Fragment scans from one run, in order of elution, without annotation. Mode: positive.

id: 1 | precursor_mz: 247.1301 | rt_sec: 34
mass/charge | int
247.129 | 824
229.118 | 999
228.133 | 408
228.057 | 128
210.112 | 132
200.134 | 377
183.108 | 128
183.079 | 128
182.113 | 124
132.107 | 155
131.089 | 132
130.050 | 148
118.085 | 397
102.078 | 155
102.038 | 128
86.097 | 268
84.076 | 136
84.041 | 330

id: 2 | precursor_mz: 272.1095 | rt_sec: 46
mass/charge | int
270.152 | 700
259.167 | 524
255.162 | 999
253.086 | 774
247.142 | 774
246.106 | 649
232.030 | 575
231.019 | 549
225.146 | 649
215.090 | 649
201.122 | 625
175.124 | 874
173.091 | 724
155.092 | 575
140.001 | 724
139.051 | 674
117.078 | 674
95.050 | 549

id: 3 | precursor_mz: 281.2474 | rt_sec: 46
mass/charge | int
265.252 | 543
263.239 | 679
246.134 | 437
237.227 | 999
219.212 | 863
209.186 | 388
179.177 | 543
179.143 | 921
153.130 | 524
152.057 | 882
151.147 | 427
147.122 | 407
136.079 | 630
135.113 | 543
129.103 | 417
120.081 | 708
111.080 | 669
83.084 | 534

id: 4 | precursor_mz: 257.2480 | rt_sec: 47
mass/charge | int
257.245 | 999
246.094 | 102
243.141 | 177
220.222 | 102
202.139 | 168
168.062 | 102
167.123 | 137
159.137 | 110
151.933 | 106
151.152 | 133
147.075 | 124
130.106 | 102
129.108 | 97
110.072 | 141
98.102 | 119
89.059 | 115
84.047 | 159
81.068 | 172

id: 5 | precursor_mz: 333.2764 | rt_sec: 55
mass/charge | int
333.276 | 999
331.262 | 418
331.241 | 258
331.165 | 148
313.277 | 199
266.110 | 207
217.084 | 164
207.957 | 137
201.125 | 324
200.121 | 183
180.134 | 152
171.080 | 137
166.130 | 203
166.085 | 480
147.074 | 137
120.082 | 199
104.052 | 219
86.097 | 281

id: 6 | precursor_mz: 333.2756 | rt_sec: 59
mass/charge | int
333.274 | 999
331.252 | 409
331.206 | 258
313.276 | 164
288.956 | 127
243.130 | 134
240.245 | 144
235.097 | 158
216.097 | 295
189.130 | 148
171.074 | 137
167.088 | 208
166.085 | 436
149.063 | 121
147.077 | 168
120.086 | 268
95.085 | 148
86.094 | 241

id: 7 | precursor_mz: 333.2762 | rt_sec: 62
mass/charge | int
333.275 | 967
331.260 | 999
316.153 | 151
315.163 | 173
313.188 | 199
281.145 | 202
216.100 | 157
205.116 | 141
202.083 | 222
187.067 | 157
171.137 | 161
166.085 | 250
157.132 | 151
147.078 | 206
130.947 | 148
120.083 | 209
97.102 | 135
95.085 | 135

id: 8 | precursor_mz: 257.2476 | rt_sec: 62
mass/charge | int
257.245 | 999
250.159 | 147
243.126 | 106
240.093 | 119
229.126 | 102
196.146 | 119
186.163 | 147
176.129 | 119
163.139 | 111
158.079 | 111
129.104 | 131
111.075 | 102
110.068 | 102
109.083 | 102
99.076 | 151
86.099 | 98
85.099 | 102
83.065 | 164

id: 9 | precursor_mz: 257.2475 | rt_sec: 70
mass/charge | int
257.248 | 999
242.153 | 436
238.122 | 137
237.101 | 157
223.047 | 157
220.014 | 166
215.142 | 162
202.081 | 127
194.968 | 127
170.974 | 132
157.133 | 132
147.111 | 245
140.147 | 122
117.092 | 147
117.028 | 122
97.096 | 137
86.095 | 264
84.082 | 166

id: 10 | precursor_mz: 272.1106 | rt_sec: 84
mass/charge | int
272.108 | 999
262.098 | 80
255.163 | 64
247.057 | 123
229.105 | 91
186.082 | 96
185.121 | 77
173.095 | 83
158.996 | 77
158.093 | 80
157.128 | 77
154.044 | 72
147.117 | 96
147.040 | 141
130.051 | 75
116.066 | 64
86.097 | 59
84.080 | 67

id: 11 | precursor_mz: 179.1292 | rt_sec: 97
mass/charge | int
179.128 | 999
163.117 | 64
161.052 | 81
158.126 | 78
157.095 | 78
156.126 | 87
156.105 | 69
155.975 | 78
147.114 | 173
143.119 | 78
130.085 | 58
129.977 | 58
119.049 | 329
101.003 | 133
86.096 | 687
86.078 | 124
84.079 | 237
84.043 | 64

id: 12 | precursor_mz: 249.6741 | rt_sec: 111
mass/charge | int
248.113 | 204
240.127 | 54
227.174 | 260
215.080 | 46
200.183 | 67
199.180 | 882
185.113 | 52
185.068 | 36
176.123 | 47
175.120 | 501
158.091 | 72
147.113 | 39
129.100 | 71
121.086 | 36
116.070 | 54
110.069 | 61
86.096 | 999
84.080 | 61

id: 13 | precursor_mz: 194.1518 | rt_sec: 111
mass/charge | int
194.152 | 111
185.145 | 55
184.159 | 39
183.147 | 173
172.120 | 57
171.147 | 60
167.155 | 61
157.110 | 52
152.055 | 65
138.129 | 111
133.106 | 89
132.101 | 698
130.139 | 50
130.061 | 53
129.138 | 343
120.079 | 133
86.096 | 999
84.080 | 622

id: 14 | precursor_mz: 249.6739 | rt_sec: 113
mass/charge | int
227.178 | 252
211.154 | 32
201.184 | 40
199.181 | 574
195.114 | 36
185.075 | 33
176.122 | 31
175.118 | 439
158.091 | 77
147.112 | 30
130.091 | 35
129.102 | 26
120.080 | 53
116.073 | 54
115.086 | 32
110.073 | 37
104.058 | 31
86.096 | 999

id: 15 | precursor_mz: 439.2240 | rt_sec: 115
mass/charge | int
439.225 | 259
437.198 | 48
424.149 | 43
396.153 | 82
389.689 | 80
356.147 | 110
355.173 | 87
354.674 | 397
354.172 | 999
235.113 | 47
227.103 | 89
221.103 | 58
215.139 | 237
199.108 | 87
171.113 | 225
143.118 | 303
120.082 | 45
110.071 | 162

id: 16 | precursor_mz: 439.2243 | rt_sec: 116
mass/charge | int
439.224 | 245
437.204 | 41
424.145 | 50
389.692 | 92
356.144 | 55
355.173 | 97
354.676 | 224
354.173 | 999
267.107 | 58
227.102 | 72
221.104 | 53
215.140 | 195
191.101 | 42
171.113 | 226
156.081 | 47
143.117 | 152
120.081 | 91
110.070 | 92

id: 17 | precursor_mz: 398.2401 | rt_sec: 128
mass/charge | int
398.239 | 523
396.209 | 190
361.174 | 251
343.162 | 478
298.209 | 227
285.152 | 180
229.155 | 435
227.177 | 567
227.103 | 163
215.140 | 317
199.181 | 999
187.145 | 293
175.120 | 170
173.093 | 249
169.093 | 164
120.079 | 201
110.070 | 251
86.096 | 966

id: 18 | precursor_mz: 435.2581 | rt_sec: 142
mass/charge | int
435.253 | 135
433.246 | 100
432.261 | 79
340.183 | 85
329.685 | 199
329.182 | 999
318.177 | 105
301.150 | 89
227.100 | 105
213.158 | 387
204.137 | 101
199.108 | 97
186.163 | 68
185.164 | 602
173.127 | 106
129.103 | 108
120.079 | 121
86.096 | 288

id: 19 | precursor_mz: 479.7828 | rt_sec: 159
mass/charge | int
479.780 | 999
478.255 | 213
477.233 | 286
399.217 | 165
328.188 | 167
282.182 | 207
213.158 | 434
201.123 | 156
197.126 | 154
186.087 | 212
185.165 | 533
183.151 | 173
175.089 | 167
169.096 | 255
136.076 | 244
129.105 | 208
120.079 | 370
86.095 | 573

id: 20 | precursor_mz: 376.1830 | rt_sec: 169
mass/charge | int
376.188 | 999
374.214 | 175
356.197 | 229
279.130 | 339
263.137 | 155
261.157 | 175
245.186 | 198
243.134 | 237
227.167 | 189
215.142 | 195
150.058 | 150
136.075 | 237
132.107 | 254
129.099 | 206
120.080 | 756
116.070 | 364
86.096 | 691
84.080 | 150

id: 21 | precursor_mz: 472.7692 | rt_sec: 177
mass/charge | int
472.770 | 999
470.294 | 69
470.251 | 60
429.265 | 63
428.262 | 292
408.739 | 77
370.210 | 103
352.195 | 78
243.137 | 183
242.148 | 109
231.169 | 121
229.156 | 198
215.139 | 84
197.130 | 63
175.121 | 127
120.079 | 69
101.069 | 60
86.095 | 247

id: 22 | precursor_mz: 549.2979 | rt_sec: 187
mass/charge | int
549.297 | 392
547.309 | 251
491.273 | 364
490.756 | 463
457.230 | 273
455.239 | 351
317.185 | 490
244.137 | 243
243.135 | 884
215.139 | 761
212.103 | 675
201.124 | 256
189.123 | 999
185.096 | 258
120.081 | 243
118.085 | 481
101.069 | 302
86.096 | 723

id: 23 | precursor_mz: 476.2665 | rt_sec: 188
mass/charge | int
476.270 | 222
474.267 | 71
473.280 | 89
388.235 | 70
314.689 | 130
263.138 | 76
261.156 | 88
229.155 | 448
229.114 | 73
216.144 | 112
215.139 | 255
167.085 | 70
132.101 | 62
130.050 | 999
129.102 | 134
120.080 | 352
116.070 | 71
86.095 | 286

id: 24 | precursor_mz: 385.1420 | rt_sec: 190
mass/charge | int
383.202 | 78
304.176 | 135
303.170 | 952
273.124 | 79
260.061 | 33
245.129 | 41
215.138 | 46
201.124 | 34
181.105 | 143
180.102 | 999
173.091 | 39
129.105 | 45
126.058 | 51
124.076 | 152
120.079 | 73
116.069 | 132
86.098 | 59
84.080 | 67

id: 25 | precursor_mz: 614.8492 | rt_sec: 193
mass/charge | int
614.851 | 999
613.338 | 647
612.366 | 436
612.065 | 225
611.824 | 236
474.763 | 251
431.229 | 225
384.226 | 381
286.183 | 320
258.148 | 294
247.119 | 229
229.157 | 454
215.138 | 251
184.072 | 236
173.129 | 334
143.116 | 240
120.084 | 254
86.095 | 636

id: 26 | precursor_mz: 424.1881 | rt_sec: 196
mass/charge | int
424.185 | 999
364.140 | 79
361.195 | 81
327.127 | 117
304.171 | 164
303.174 | 420
299.243 | 79
281.123 | 144
265.127 | 81
257.191 | 164
215.137 | 109
191.131 | 79
180.102 | 421
169.095 | 86
129.103 | 112
124.073 | 168
120.081 | 162
86.095 | 310

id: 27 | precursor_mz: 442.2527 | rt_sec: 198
mass/charge | int
440.294 | 372
440.225 | 226
327.193 | 999
229.156 | 467
228.122 | 314
215.137 | 787
213.160 | 361
211.143 | 314
201.127 | 230
200.129 | 335
183.149 | 376
176.108 | 222
136.075 | 262
129.104 | 262
120.083 | 303
110.070 | 317
86.097 | 806
84.081 | 317

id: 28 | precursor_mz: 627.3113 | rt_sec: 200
mass/charge | int
625.640 | 459
625.350 | 622
625.314 | 659
624.313 | 666
567.330 | 452
508.251 | 866
381.203 | 851
264.099 | 444
249.119 | 452
229.152 | 762
228.133 | 607
213.126 | 466
212.110 | 533
187.111 | 570
136.073 | 533
120.079 | 770
87.101 | 555
86.095 | 999

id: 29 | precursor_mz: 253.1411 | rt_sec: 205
mass/charge | int
253.139 | 999
250.226 | 85
249.874 | 68
237.143 | 53
213.125 | 106
213.098 | 109
193.098 | 100
190.003 | 59
177.079 | 97
173.127 | 56
159.116 | 62
147.073 | 106
134.047 | 68
132.088 | 59
129.070 | 80
119.079 | 77
116.000 | 47
95.045 | 100

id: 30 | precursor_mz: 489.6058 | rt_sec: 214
mass/charge | int
487.283 | 169
486.728 | 155
483.942 | 185
263.140 | 309
247.073 | 155
229.154 | 314
211.143 | 157
202.131 | 174
201.124 | 719
175.116 | 233
175.091 | 243
173.130 | 999
145.096 | 295
130.062 | 243
129.103 | 459
127.087 | 157
120.082 | 245
86.094 | 297

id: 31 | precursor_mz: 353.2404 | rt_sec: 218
mass/charge | int
353.240 | 999
344.138 | 79
335.221 | 91
334.152 | 81
323.693 | 81
317.219 | 122
315.188 | 137
273.185 | 81
269.074 | 96
221.966 | 89
206.118 | 79
149.131 | 79
145.113 | 91
130.084 | 79
126.128 | 108
123.117 | 125
112.067 | 81
91.053 | 149

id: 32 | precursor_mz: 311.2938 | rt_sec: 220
mass/charge | int
311.298 | 999
275.204 | 182
263.237 | 150
252.115 | 140
247.237 | 164
245.226 | 140
209.191 | 136
199.171 | 122
196.133 | 328
168.138 | 346
139.111 | 196
135.115 | 178
130.964 | 133
123.118 | 161
121.100 | 168
107.087 | 129
99.033 | 157
81.070 | 293

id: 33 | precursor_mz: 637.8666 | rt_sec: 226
mass/charge | int
637.865 | 999
636.325 | 245
635.320 | 241
634.670 | 111
588.372 | 212
465.865 | 103
425.319 | 176
344.182 | 127
326.246 | 216
300.148 | 112
229.154 | 149
227.176 | 460
199.181 | 383
187.144 | 158
159.092 | 170
136.073 | 134
86.096 | 357
84.042 | 100

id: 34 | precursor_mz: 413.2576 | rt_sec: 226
mass/charge | int
413.255 | 176
411.280 | 98
411.153 | 151
402.256 | 91
397.207 | 142
385.174 | 82
368.730 | 89
312.194 | 133
284.125 | 467
229.159 | 91
227.178 | 234
203.139 | 242
199.177 | 254
197.125 | 96
155.081 | 321
130.049 | 80
90.054 | 251
86.096 | 999

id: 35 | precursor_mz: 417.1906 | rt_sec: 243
mass/charge | int
415.259 | 192
415.220 | 379
414.869 | 272
401.183 | 207
399.183 | 282
397.313 | 212
335.216 | 313
319.225 | 999
317.204 | 590
316.202 | 207
303.214 | 262
301.204 | 323
264.119 | 308
181.116 | 202
180.074 | 207
162.093 | 192
124.041 | 192
86.095 | 272

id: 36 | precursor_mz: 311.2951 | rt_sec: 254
mass/charge | int
311.294 | 999
309.224 | 185
295.227 | 261
295.172 | 171
293.211 | 338
277.215 | 216
275.196 | 410
265.249 | 310
263.241 | 225
257.194 | 166
247.242 | 382
245.235 | 252
241.106 | 162
213.158 | 162
195.148 | 175
149.135 | 274
135.115 | 189
117.071 | 248

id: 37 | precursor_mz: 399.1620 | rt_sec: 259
mass/charge | int
399.159 | 999
397.239 | 126
397.162 | 91
387.716 | 83
381.274 | 175
381.189 | 96
376.238 | 116
362.256 | 89
354.214 | 83
297.136 | 109
295.115 | 101
267.212 | 114
245.138 | 96
227.100 | 109
213.075 | 306
181.065 | 81
127.076 | 106
86.095 | 139

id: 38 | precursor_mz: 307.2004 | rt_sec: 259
mass/charge | int
307.203 | 509
305.169 | 83
291.189 | 95
290.207 | 112
251.202 | 76
248.187 | 100
247.182 | 344
233.130 | 76
218.067 | 90
183.122 | 178
183.070 | 78
182.117 | 999
181.114 | 93
180.105 | 78
126.088 | 88
123.080 | 68
121.004 | 78
119.083 | 80

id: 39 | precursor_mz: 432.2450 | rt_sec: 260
mass/charge | int
432.243 | 999
430.244 | 245
413.302 | 91
401.695 | 91
397.172 | 80
395.247 | 82
394.321 | 96
354.256 | 116
352.220 | 131
351.219 | 127
335.221 | 120
311.220 | 185
293.209 | 129
287.202 | 93
235.135 | 89
184.120 | 85
179.055 | 85
137.045 | 87

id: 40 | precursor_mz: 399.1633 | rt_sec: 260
mass/charge | int
399.162 | 999
397.253 | 156
397.210 | 255
397.185 | 190
397.127 | 106
397.087 | 92
381.223 | 119
290.135 | 89
289.188 | 104
231.179 | 84
226.167 | 82
213.106 | 92
208.155 | 99
207.140 | 87
207.123 | 92
187.154 | 92
161.130 | 106
133.062 | 82

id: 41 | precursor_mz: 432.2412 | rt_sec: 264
mass/charge | int
432.243 | 999
430.261 | 319
430.229 | 272
421.188 | 196
414.236 | 196
412.762 | 179
396.185 | 179
351.203 | 336
335.215 | 268
333.207 | 213
293.213 | 255
293.186 | 187
286.106 | 208
246.119 | 196
237.126 | 196
193.117 | 183
147.115 | 280
120.079 | 264

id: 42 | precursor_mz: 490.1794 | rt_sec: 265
mass/charge | int
490.184 | 198
487.340 | 194
487.301 | 198
468.170 | 213
467.163 | 441
449.160 | 289
389.264 | 266
387.205 | 198
371.254 | 201
369.197 | 999
354.259 | 205
353.248 | 467
351.185 | 699
349.166 | 353
243.136 | 296
167.036 | 201
159.093 | 190
147.115 | 201

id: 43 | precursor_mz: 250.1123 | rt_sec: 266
mass/charge | int
250.114 | 999
232.119 | 50
231.141 | 41
230.190 | 58
226.119 | 74
213.101 | 71
212.033 | 61
203.145 | 234
194.048 | 175
189.063 | 78
187.153 | 43
183.054 | 43
182.048 | 612
165.135 | 50
159.068 | 69
134.048 | 158
121.101 | 43
109.099 | 71

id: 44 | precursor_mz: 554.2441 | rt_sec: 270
mass/charge | int
554.246 | 999
552.345 | 68
552.217 | 97
552.184 | 70
551.281 | 102
550.983 | 66
550.829 | 66
537.118 | 70
536.256 | 82
532.282 | 63
518.229 | 143
509.732 | 87
500.207 | 117
369.684 | 85
366.796 | 63
357.229 | 78
166.075 | 107
132.103 | 94

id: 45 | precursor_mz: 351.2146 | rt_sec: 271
mass/charge | int
351.210 | 999
349.201 | 306
336.106 | 149
335.219 | 209
331.231 | 235
314.219 | 149
308.191 | 198
294.140 | 123
271.132 | 123
261.186 | 127
232.153 | 171
204.176 | 157
175.158 | 153
151.111 | 119
147.119 | 138
133.066 | 153
121.065 | 116
85.064 | 127

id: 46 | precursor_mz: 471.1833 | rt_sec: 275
mass/charge | int
471.185 | 999
469.269 | 66
417.262 | 60
386.239 | 67
385.148 | 135
373.276 | 102
371.255 | 64
368.143 | 78
367.129 | 84
357.273 | 97
355.267 | 132
299.112 | 114
279.224 | 61
273.226 | 70
229.167 | 60
197.136 | 63
126.021 | 60
86.096 | 73

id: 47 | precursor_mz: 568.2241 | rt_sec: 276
mass/charge | int
546.212 | 173
545.211 | 999
543.189 | 98
528.196 | 131
527.198 | 554
509.187 | 73
465.252 | 92
448.243 | 76
447.243 | 223
430.234 | 103
429.231 | 294
413.228 | 56
412.224 | 203
411.221 | 477
394.215 | 80
393.213 | 210
373.270 | 70
355.272 | 70

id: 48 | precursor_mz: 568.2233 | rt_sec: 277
mass/charge | int
547.198 | 80
546.214 | 268
545.207 | 999
543.195 | 54
529.205 | 85
528.198 | 179
527.198 | 614
509.186 | 95
491.182 | 90
465.253 | 137
448.243 | 62
447.241 | 291
430.235 | 183
429.232 | 383
412.223 | 113
411.221 | 456
393.208 | 241
355.262 | 103

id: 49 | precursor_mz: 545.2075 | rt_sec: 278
mass/charge | int
545.210 | 999
543.376 | 83
543.170 | 103
528.200 | 180
527.201 | 367
509.158 | 101
490.344 | 83
465.259 | 149
463.215 | 103
447.246 | 257
429.233 | 209
412.219 | 153
411.214 | 229
393.214 | 167
373.275 | 300
355.257 | 220
323.211 | 97
133.103 | 99

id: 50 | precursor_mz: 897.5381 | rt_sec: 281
mass/charge | int
799.573 | 79
781.563 | 64
391.294 | 70
390.270 | 38
374.275 | 225
373.273 | 699
371.261 | 43
357.271 | 50
356.267 | 228
355.262 | 999
337.249 | 33
311.222 | 43
294.169 | 33
293.216 | 35
255.209 | 36
227.180 | 41
213.161 | 64
159.117 | 49

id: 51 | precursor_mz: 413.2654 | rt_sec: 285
mass/charge | int
413.271 | 999
411.225 | 136
398.126 | 111
397.323 | 83
394.238 | 81
291.220 | 86
280.132 | 101
276.195 | 124
266.213 | 81
218.207 | 88
213.137 | 81
151.114 | 116
147.079 | 98
143.076 | 81
120.085 | 81
114.056 | 108
99.082 | 96
95.086 | 81

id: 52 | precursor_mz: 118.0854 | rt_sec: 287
mass/charge | int
118.087 | 999
113.037 | 169
100.077 | 83
76.914 | 71

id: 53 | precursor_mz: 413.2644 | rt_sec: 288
mass/charge | int
413.270 | 999
398.316 | 126
388.208 | 78
375.241 | 90
371.224 | 83
369.193 | 73
349.352 | 76
342.136 | 73
341.158 | 76
298.200 | 96
295.230 | 103
233.148 | 71
181.096 | 80
149.053 | 85
147.122 | 73
146.102 | 92
110.101 | 69
81.068 | 78

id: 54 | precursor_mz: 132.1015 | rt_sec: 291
mass/charge | int
132.100 | 999
122.020 | 85
113.960 | 100
88.022 | 113
86.095 | 316

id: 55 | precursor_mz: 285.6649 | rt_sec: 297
mass/charge | int
274.153 | 195
272.155 | 490
262.150 | 170
260.146 | 866
253.110 | 204
251.142 | 804
242.138 | 560
233.132 | 521
224.126 | 999
215.119 | 622
208.109 | 204
206.118 | 201
203.101 | 255
200.150 | 167
200.110 | 127
196.092 | 156
107.087 | 139
105.068 | 156

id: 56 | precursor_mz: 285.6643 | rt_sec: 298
mass/charge | int
272.156 | 390
269.149 | 120
269.104 | 95
263.151 | 286
260.145 | 699
254.144 | 103
251.140 | 626
242.138 | 554
236.133 | 104
233.128 | 373
224.126 | 999
215.120 | 545
206.105 | 120
197.105 | 98
196.091 | 117
161.131 | 110
161.091 | 96
159.116 | 92

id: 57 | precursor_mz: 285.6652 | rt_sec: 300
mass/charge | int
272.156 | 811
264.145 | 140
263.150 | 332
261.145 | 148
260.145 | 727
257.248 | 128
251.140 | 849
242.134 | 549
241.127 | 134
238.226 | 126
233.130 | 534
231.087 | 134
224.124 | 999
216.126 | 122
215.120 | 460
206.113 | 144
190.097 | 144
184.095 | 146

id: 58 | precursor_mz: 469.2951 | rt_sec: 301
mass/charge | int
466.246 | 305
465.252 | 999
458.290 | 221
457.784 | 334
448.243 | 248
447.239 | 880
446.283 | 245
430.237 | 289
429.232 | 438
428.772 | 259
428.263 | 240
419.763 | 286
419.264 | 510
411.261 | 229
411.221 | 405
410.255 | 445
356.263 | 257
355.262 | 573

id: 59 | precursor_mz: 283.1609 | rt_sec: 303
mass/charge | int
260.146 | 500
257.250 | 131
251.141 | 623
242.135 | 999
233.130 | 330
233.088 | 124
224.127 | 764
215.119 | 656
206.113 | 281
205.057 | 160
200.115 | 193
197.109 | 225
184.125 | 176
179.086 | 124
175.071 | 140
159.118 | 173
157.069 | 137
134.111 | 147

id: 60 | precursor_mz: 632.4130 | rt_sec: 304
mass/charge | int
632.413 | 998
466.255 | 243
465.253 | 849
448.238 | 342
447.244 | 549
430.230 | 183
429.233 | 541
412.223 | 116
411.219 | 256
381.215 | 134
374.266 | 109
373.271 | 654
356.264 | 249
355.263 | 999
255.209 | 108
241.159 | 121
193.127 | 104
159.119 | 112

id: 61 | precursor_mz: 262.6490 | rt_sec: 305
mass/charge | int
253.129 | 236
250.131 | 894
242.132 | 336
241.130 | 999
232.127 | 658
224.134 | 271
223.116 | 276
217.063 | 216
215.093 | 261
214.111 | 316
213.103 | 371
211.123 | 186
190.096 | 221
182.097 | 231
181.099 | 231
176.080 | 246
169.074 | 191
164.080 | 196

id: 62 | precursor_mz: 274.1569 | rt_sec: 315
mass/charge | int
274.157 | 274
272.165 | 749
271.135 | 323
264.139 | 250
263.150 | 341
261.114 | 213
260.149 | 481
233.128 | 231
224.126 | 999
223.108 | 274
215.119 | 865
205.096 | 231
174.075 | 213
161.076 | 286
159.115 | 292
150.135 | 219
141.072 | 213
133.101 | 207

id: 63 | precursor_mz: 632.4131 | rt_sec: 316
mass/charge | int
632.415 | 999
614.905 | 44
605.904 | 37
605.396 | 31
465.252 | 103
448.241 | 74
447.243 | 324
445.227 | 33
430.239 | 37
429.233 | 133
411.222 | 98
410.767 | 31
393.211 | 32
374.268 | 30
356.267 | 59
355.262 | 117
338.272 | 39
133.101 | 42

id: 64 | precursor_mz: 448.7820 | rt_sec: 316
mass/charge | int
447.237 | 999
446.779 | 326
446.279 | 692
437.788 | 197
437.274 | 536
429.230 | 349
428.768 | 136
428.269 | 125
419.262 | 155
411.224 | 113
410.256 | 96
356.272 | 105
355.268 | 206
337.247 | 91
189.128 | 86
175.146 | 112
161.134 | 80
135.115 | 91

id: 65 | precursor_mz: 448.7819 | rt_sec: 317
mass/charge | int
447.247 | 618
446.782 | 419
446.274 | 999
437.776 | 274
437.515 | 69
437.272 | 458
429.233 | 192
428.262 | 213
427.757 | 72
427.262 | 103
419.757 | 68
411.217 | 123
373.279 | 67
355.263 | 333
338.248 | 98
245.191 | 75
177.128 | 70
119.084 | 125

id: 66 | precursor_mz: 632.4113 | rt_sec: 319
mass/charge | int
632.411 | 999
630.331 | 98
615.420 | 67
465.255 | 116
463.229 | 65
448.244 | 98
447.238 | 409
430.236 | 117
429.227 | 129
427.250 | 93
375.280 | 85
373.274 | 63
355.265 | 245
353.252 | 110
315.166 | 75
264.132 | 79
225.171 | 66
207.133 | 63

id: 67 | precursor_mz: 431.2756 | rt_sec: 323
mass/charge | int
431.279 | 652
429.260 | 999
420.272 | 50
413.293 | 53
412.270 | 68
409.192 | 53
355.266 | 47
353.202 | 62
339.273 | 72
337.250 | 45
305.201 | 82
294.237 | 59
251.139 | 58
187.145 | 91
172.120 | 65
149.110 | 50
134.032 | 63
95.089 | 71

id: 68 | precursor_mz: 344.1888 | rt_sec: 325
mass/charge | int
344.191 | 999
342.277 | 104
327.182 | 166
326.176 | 223
280.175 | 218
258.150 | 111
240.196 | 134
239.145 | 640
223.174 | 166
222.183 | 176
201.155 | 92
178.121 | 84
155.144 | 257
129.053 | 84
119.089 | 161
113.010 | 96
111.027 | 79
95.088 | 82

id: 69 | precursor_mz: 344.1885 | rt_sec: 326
mass/charge | int
344.186 | 999
327.178 | 129
326.176 | 206
325.174 | 91
316.237 | 129
298.675 | 97
283.112 | 112
240.149 | 106
239.149 | 165
239.124 | 118
237.199 | 76
224.177 | 94
223.166 | 153
217.153 | 126
155.143 | 129
136.077 | 79
121.105 | 79
118.848 | 123

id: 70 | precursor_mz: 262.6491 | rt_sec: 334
mass/charge | int
254.145 | 262
253.108 | 114
252.925 | 108
251.139 | 460
242.132 | 999
241.127 | 225
233.133 | 765
224.123 | 839
217.084 | 114
207.238 | 114
206.118 | 133
203.064 | 151
189.040 | 145
183.087 | 330
177.090 | 179
164.084 | 123
117.071 | 163
108.004 | 123

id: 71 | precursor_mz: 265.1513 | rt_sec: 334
mass/charge | int
263.152 | 238
254.146 | 222
251.140 | 80
245.133 | 80
243.139 | 125
242.136 | 999
234.132 | 73
233.132 | 658
224.125 | 784
215.118 | 294
206.114 | 111
197.101 | 64
196.093 | 76
183.085 | 66
176.075 | 64
170.076 | 105
107.084 | 71
81.068 | 57

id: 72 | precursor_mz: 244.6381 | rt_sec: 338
mass/charge | int
243.135 | 46
242.134 | 643
234.132 | 46
233.130 | 999
224.125 | 476
215.121 | 128
206.111 | 83
205.051 | 35
198.222 | 43
196.096 | 43
191.099 | 45
184.086 | 34
179.077 | 36
177.084 | 38
170.081 | 43
147.118 | 39
138.070 | 43
119.083 | 45

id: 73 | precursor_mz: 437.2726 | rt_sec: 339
mass/charge | int
435.276 | 245
435.235 | 274
427.193 | 274
409.181 | 279
407.194 | 230
384.398 | 211
373.274 | 355
357.279 | 327
356.268 | 365
355.262 | 999
353.203 | 327
340.111 | 211
337.179 | 303
335.190 | 456
317.183 | 221
227.142 | 341
139.053 | 207
81.070 | 211

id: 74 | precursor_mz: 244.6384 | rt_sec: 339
mass/charge | int
243.137 | 75
242.137 | 999
242.089 | 63
233.130 | 945
225.126 | 52
224.125 | 698
215.120 | 174
206.115 | 67
203.060 | 71
193.096 | 67
184.094 | 69
177.088 | 51
169.071 | 109
164.075 | 72
156.876 | 57
147.115 | 51
119.083 | 85
107.082 | 94

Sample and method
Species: Mus musculus
Instrument: maXis
Preparation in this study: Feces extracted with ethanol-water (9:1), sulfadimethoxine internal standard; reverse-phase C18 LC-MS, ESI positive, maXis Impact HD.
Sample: method: reverse phase C18, ESI positive, maXis Impact HD; health: HCC; strain: C57Bl/6; time: 11 months; extract: ethanol-water (9:1); treatment: high-fat diet; material: feces; antibiotics: none
Dataset: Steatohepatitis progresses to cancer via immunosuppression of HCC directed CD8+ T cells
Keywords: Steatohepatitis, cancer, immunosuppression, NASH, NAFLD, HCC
